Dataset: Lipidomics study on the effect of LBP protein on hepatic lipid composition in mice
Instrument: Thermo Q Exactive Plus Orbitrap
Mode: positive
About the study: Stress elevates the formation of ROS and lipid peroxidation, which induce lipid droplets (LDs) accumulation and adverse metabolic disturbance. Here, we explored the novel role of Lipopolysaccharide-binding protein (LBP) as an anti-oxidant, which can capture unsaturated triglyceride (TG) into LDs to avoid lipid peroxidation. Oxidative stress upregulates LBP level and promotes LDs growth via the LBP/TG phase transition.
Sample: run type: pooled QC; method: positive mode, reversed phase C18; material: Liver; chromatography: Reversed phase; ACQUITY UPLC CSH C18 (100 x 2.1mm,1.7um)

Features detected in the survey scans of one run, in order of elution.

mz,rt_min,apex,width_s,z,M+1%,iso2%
236.190,16.11,4.6e6,5,2,27,-
901.804,16.11,4.5e6,11,-,-,-
1671.449,16.11,4.3e6,5,1,94,-
862.750,16.11,4.3e6,10,1,68,-
1000.831,16.11,2.5e6,7,-,-,-
573.490,16.12,8.6e6,9,1,47,-
217.937,16.14,1.2e7,16,-,-,-
1305.376,16.14,9.7e6,3,-,-,-
1723.479,16.14,8.2e6,9,1,82,-
1497.058,16.14,7.3e6,6,1,73,41
877.721,16.14,7.1e6,8,-,-,-
1697.464,16.14,6.0e6,9,1,118,-
891.687,16.14,3.9e6,13,1,45,-
627.539,16.14,2.8e6,5,-,-,-
1729.443,16.14,2.5e6,4,-,-,-
217.693,16.16,9.2e6,15,2,24,-
217.944,16.16,5.6e6,16,-,-,-
853.730,16.16,4.7e6,13,-,-,-
1747.478,16.17,3.9e6,10,1,103,-
223.944,16.17,3.6e6,16,-,-,-
1022.821,16.17,3.6e6,5,-,-,-
931.839,16.17,3.0e6,10,-,-,-
956.859,16.19,1.0e7,17,-,-,-
549.490,16.19,3.1e6,4,-,-,-
904.817,16.21,4.5e6,6,-,-,-
961.802,16.21,3.4e6,7,1,94,-
941.702,16.21,3.2e6,7,1,84,-
875.771,16.21,2.5e6,10,-,-,-
230.197,16.23,1.2e7,6,-,-,-
1030.885,16.23,1.2e7,6,1,64,-
301.545,16.23,9.6e6,8,-,-,-
230.448,16.23,8.4e6,6,-,-,-
236.694,16.23,7.3e6,7,2,33,-
977.839,16.23,5.9e6,6,-,-,-
236.945,16.23,5.3e6,5,-,-,-
236.701,16.23,3.1e6,8,-,-,-
1016.869,16.25,1.1e7,7,1,71,39
806.727,16.27,9.5e6,9,1,51,-
1774.498,16.27,3.6e6,8,-,-,-
854.735,16.27,3.3e6,12,-,-,-
369.353,16.27,1.7e6,4,-,-,-
942.846,16.30,1.1e7,17,1,47,-
977.762,16.30,4.1e6,7,-,-,-
863.715,16.32,4.5e6,4,-,-,-
1754.453,16.32,1.7e6,5,-,-,-
996.807,16.34,8.2e6,4,-,-,-
849.698,16.34,6.8e6,4,1,61,-
1447.044,16.34,4.5e6,7,1,102,-
211.188,16.34,2.2e6,6,-,-,-
1032.897,16.35,3.2e6,13,-,-,-
1421.026,16.35,2.3e6,4,-,-,-
1473.053,16.35,2.3e6,4,1,84,-
937.800,16.37,4.6e6,6,-,-,-
979.855,16.37,3.9e6,5,-,-,-
905.763,16.37,2.7e6,11,-,-,-
952.828,16.39,1.3e7,6,1,57,-
230.944,16.39,1.1e7,5,-,-,-
224.448,16.39,1.1e7,6,-,-,-
230.701,16.39,8.6e6,5,-,-,-
1775.512,16.39,5.5e6,6,1,127,72
230.952,16.39,5.3e6,6,-,-,-
938.808,16.39,4.6e6,3,-,-,-
917.703,16.39,3.7e6,15,-,-,-
960.804,16.41,3.4e6,8,-,-,-
313.274,16.41,1.4e6,8,-,-,-
205.182,16.42,9.7e6,5,-,-,-
1725.496,16.42,9.5e6,4,1,122,-
205.188,16.42,6.1e6,5,-,-,-
205.433,16.42,5.5e6,5,-,-,-
1751.505,16.42,5.1e6,11,-,-,-
205.439,16.42,3.9e6,4,-,-,-
549.490,16.44,1.1e7,6,1,49,-
547.474,16.44,8.6e6,6,-,-,-
211.943,16.46,1.3e7,5,-,-,-
903.819,16.46,6.1e6,4,-,-,-
890.780,16.48,3.7e6,6,-,-,-
855.745,16.50,1.2e7,7,1,74,-
301.540,16.50,8.2e6,11,-,-,-
893.705,16.50,2.8e6,10,-,-,-
928.836,16.52,1.1e7,7,-,-,-
874.879,16.52,7.0e6,4,-,-,-
301.550,16.53,8.5e6,16,-,-,-
230.952,16.57,1.1e7,5,-,-,-
714.623,16.57,8.9e6,5,-,-,-
980.867,16.57,8.2e6,11,-,-,-
966.853,16.57,6.2e6,3,-,-,-
369.353,16.57,5.6e6,5,-,-,-
237.449,16.57,3.3e6,5,-,-,-
934.856,16.59,3.4e6,6,-,-,-
920.774,16.60,5.4e6,6,-,-,-
1032.899,16.60,4.9e6,8,-,-,-
1018.885,16.60,3.7e6,6,1,87,-
1000.836,16.62,6.6e6,9,1,73,-
953.762,16.62,3.8e6,5,-,-,-
215.190,16.64,9.2e6,4,-,-,-
865.730,16.64,9.1e6,5,-,-,-
955.777,16.66,7.3e6,5,1,59,-
1020.901,16.66,6.3e6,9,1,67,-
1034.916,16.66,5.8e6,6,1,76,-
221.694,16.66,4.5e6,4,-,-,-
237.702,16.66,4.0e6,7,-,-,-
907.778,16.66,3.4e6,4,-,-,-
237.953,16.66,2.9e6,5,-,-,-
908.781,16.67,4.0e6,4,-,-,-
231.456,16.70,8.7e6,6,-,-,-
884.847,16.70,7.2e6,4,-,-,-
881.761,16.70,5.4e6,15,-,-,-
625.522,16.70,4.7e6,9,-,-,-
1002.844,16.70,3.6e6,8,-,-,-
858.831,16.71,1.0e7,6,1,68,-
1780.546,16.71,9.2e6,3,-,-,-
962.820,16.71,3.6e6,6,-,-,-
237.708,16.71,2.1e6,7,-,-,-
892.837,16.76,8.1e6,4,-,-,-
875.663,16.80,9.7e6,7,-,-,-
551.505,16.80,5.7e6,9,-,-,-
881.749,16.81,6.0e6,9,-,-,-
219.447,16.81,4.0e6,6,-,-,-
875.921,16.83,1.1e7,7,-,-,-
874.313,16.83,8.2e6,5,-,-,-
887.792,16.85,4.4e6,5,-,-,-
883.777,16.86,9.4e6,4,1,55,-
905.817,16.86,5.1e6,3,-,-,-
627.539,16.87,5.8e6,5,1,58,-
938.819,16.88,9.9e6,10,1,60,-
957.870,16.88,5.8e6,3,-,-,-
1783.576,16.88,5.4e6,3,1,144,-
872.847,16.89,4.4e6,4,-,-,-
1003.856,16.89,3.3e6,5,-,-,-
1002.854,16.91,3.1e6,6,-,-,-
231.709,16.93,1.3e7,6,-,-,-
1746.562,16.93,9.0e6,5,1,61,-
215.700,16.93,8.5e6,5,-,-,-
231.960,16.93,7.9e6,7,-,-,-
215.945,16.93,7.8e6,5,-,-,-
920.866,16.93,7.0e6,5,-,-,-
1771.573,16.93,6.3e6,4,1,114,100
906.851,16.93,6.2e6,5,-,-,-
982.882,16.93,6.2e6,9,1,63,-
215.951,16.93,5.5e6,5,-,-,-
909.795,16.93,4.1e6,6,1,79,-
1719.543,16.93,4.1e6,4,1,140,-
238.463,16.93,2.3e6,7,-,-,-
810.758,16.94,9.5e6,5,1,61,-
589.522,16.94,9.2e6,6,-,-,-
563.505,16.94,7.9e6,5,-,-,-
222.198,16.96,9.8e6,6,2,24,-
867.745,16.96,9.0e6,5,-,-,-
222.449,16.96,5.8e6,6,-,-,-
222.204,16.96,5.1e6,6,-,-,-
640.606,16.96,4.6e6,3,-,-,-
222.455,16.96,3.7e6,3,-,-,-
893.760,16.98,1.1e7,4,1,63,-
880.837,16.98,3.0e6,3,-,-,-
957.793,16.99,1.2e7,4,1,68,26
912.878,16.99,1.2e7,4,1,80,24
868.851,16.99,9.9e6,5,1,83,-
1036.932,16.99,9.6e6,7,1,75,26
1022.916,16.99,9.5e6,7,1,82,-
1004.868,16.99,7.0e6,6,1,61,-
847.762,16.99,5.8e6,9,-,-,-
858.794,16.99,5.5e6,4,-,-,-
238.205,16.99,5.4e6,7,-,-,-
238.456,16.99,3.8e6,7,-,-,-
920.776,16.99,3.6e6,5,-,-,-
965.840,16.99,3.5e6,6,-,-,-
238.212,16.99,2.7e6,5,-,-,-
998.909,17.00,1.0e7,9,1,40,-
922.788,17.00,8.0e6,11,-,-,-
896.773,17.00,6.4e6,6,1,61,-
870.757,17.00,6.3e6,5,-,-,-
973.964,17.00,4.0e6,4,-,-,-
968.855,17.00,3.3e6,5,-,-,-
964.837,17.00,3.2e6,7,-,-,-
967.848,17.00,3.1e6,7,-,-,-
269.227,17.02,1.2e7,3,-,-,-
859.777,17.05,8.5e6,6,1,49,-
963.906,17.05,5.4e6,9,-,-,-
212.694,17.09,9.5e6,6,-,-,-
212.700,17.09,6.6e6,6,-,-,-
212.945,17.09,5.7e6,6,-,-,-
212.951,17.09,4.2e6,5,-,-,-
219.956,17.09,2.6e6,5,-,-,-
551.506,17.10,1.1e7,6,-,-,-
301.547,17.12,1.2e7,5,-,-,-
778.769,17.12,9.8e6,4,1,57,-
225.959,17.12,9.2e6,10,-,-,-
575.506,17.12,9.1e6,4,-,-,-
903.928,17.12,8.9e6,9,-,-,-
903.718,17.13,1.1e7,3,-,-,-
601.522,17.13,8.4e6,4,-,-,-
1787.602,17.13,6.7e6,5,1,82,-
903.740,17.13,5.6e6,3,-,-,-
752.753,17.13,5.2e6,2,-,-,-
959.887,17.14,5.3e6,5,-,-,-
874.859,17.15,9.5e6,4,1,82,-
232.205,17.15,8.9e6,5,-,-,-
232.456,17.15,5.5e6,5,-,-,-
232.212,17.15,5.3e6,6,-,-,-
232.463,17.15,3.4e6,6,-,-,-
